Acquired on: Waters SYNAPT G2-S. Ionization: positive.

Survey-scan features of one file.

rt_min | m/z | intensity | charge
23.16 | 398.975 | 1.7e2 | -
23.17 | 783.141 | 3.0e2 | -
23.17 | 725.517 | 1.9e2 | -
23.17 | 593.441 | 1.8e2 | -
23.19 | 344.982 | 3.8e2 | -
23.19 | 409.181 | 2.1e2 | -
23.19 | 242.981 | 2.0e2 | -
23.21 | 242.281 | 2.2e2 | -
23.21 | 306.305 | 2.0e2 | -
23.23 | 786.228 | 3.3e2 | -
23.23 | 247.004 | 2.0e2 | -
23.23 | 324.985 | 1.8e2 | -
23.23 | 376.934 | 1.7e2 | -
23.24 | 429.086 | 4.1e2 | -
23.24 | 363.371 | 3.8e2 | -
23.24 | 181.171 | 3.5e2 | -
23.24 | 551.635 | 3.4e2 | -
23.24 | 763.218 | 2.8e2 | -
23.24 | 233.078 | 2.3e2 | -
23.24 | 615.448 | 1.8e2 | -
23.24 | 270.313 | 1.7e2 | -
23.24 | 139.123 | 1.5e2 | -
23.26 | 258.278 | 3.7e2 | -
23.26 | 538.166 | 2.9e2 | -
23.26 | 327.380 | 2.3e2 | -
23.26 | 709.118 | 2.0e2 | -
23.28 | 241.986 | 3.0e2 | -
23.28 | 403.411 | 2.4e2 | -
23.28 | 221.084 | 1.7e2 | -
23.28 | 142.977 | 1.6e2 | -
23.28 | 198.976 | 1.6e2 | -
23.29 | 420.963 | 2.6e2 | -
23.31 | 342.016 | 2.8e2 | -
23.31 | 408.362 | 2.4e2 | -
23.31 | 373.185 | 1.8e2 | -
23.31 | 165.113 | 1.7e2 | -
23.33 | 280.095 | 2.3e2 | -
23.33 | 453.207 | 2.1e2 | -
23.33 | 133.085 | 2.1e2 | -
23.33 | 417.031 | 1.9e2 | -
23.33 | 802.227 | 1.6e2 | -
23.35 | 266.998 | 2.8e2 | -
23.35 | 180.977 | 2.6e2 | -
23.35 | 301.018 | 2.0e2 | -
23.36 | 707.135 | 4.6e2 | -
23.36 | 539.158 | 2.0e2 | -
23.38 | 226.180 | 4.6e2 | -
23.38 | 321.130 | 3.2e2 | -
23.38 | 363.310 | 1.5e2 | -
23.41 | 552.630 | 2.5e2 | -
23.41 | 615.399 | 2.2e2 | -
23.41 | 332.978 | 1.7e2 | -
23.41 | 659.475 | 1.5e2 | -
23.43 | 375.212 | 1.7e2 | -
23.43 | 260.957 | 1.6e2 | -
23.43 | 547.360 | 1.6e2 | -
23.44 | 785.228 | 3.1e2 | -
23.44 | 422.472 | 2.6e2 | -
23.44 | 504.106 | 2.2e2 | -
23.44 | 285.040 | 1.8e2 | -
23.44 | 401.219 | 1.6e2 | -
23.46 | 538.159 | 4.1e2 | -
23.46 | 725.231 | 2.1e2 | -
23.46 | 209.201 | 1.6e2 | -
23.48 | 194.153 | 4.1e2 | -
23.48 | 306.307 | 2.7e2 | -
23.48 | 836.219 | 2.0e2 | -
23.49 | 242.275 | 2.7e2 | -
23.49 | 418.240 | 2.4e2 | -
23.49 | 709.118 | 1.7e2 | -
23.51 | 335.341 | 2.8e2 | -
23.51 | 373.183 | 1.7e2 | -
23.53 | 241.988 | 3.5e2 | -
23.53 | 542.563 | 3.5e2 | -
23.53 | 240.233 | 2.3e2 | -
23.53 | 519.136 | 1.6e2 | -
23.55 | 436.942 | 2.1e2 | -
23.55 | 165.051 | 1.6e2 | -
23.56 | 530.519 | 3.1e2 | -
23.58 | 803.237 | 2.8e2 | -
23.60 | 176.875 | 2.4e2 | -
23.61 | 214.953 | 3.0e2 | -
23.61 | 430.088 | 1.8e2 | -
23.63 | 356.066 | 3.2e2 | -
23.63 | 837.232 | 2.4e2 | -
23.63 | 240.231 | 1.7e2 | -
23.65 | 101.950 | 2.5e2 | -
23.65 | 502.499 | 2.0e2 | -
23.65 | 404.990 | 1.6e2 | -
23.68 | 133.063 | 4.1e2 | -
23.68 | 394.439 | 2.8e2 | -
23.68 | 709.129 | 1.9e2 | -
23.68 | 247.029 | 1.6e2 | -
23.69 | 415.033 | 3.6e2 | -
23.69 | 282.050 | 2.8e2 | -
23.69 | 786.221 | 1.9e2 | -
23.69 | 489.316 | 1.5e2 | -
23.69 | 173.077 | 1.5e2 | -
23.71 | 344.983 | 2.7e2 | -
23.71 | 503.105 | 2.7e2 | -
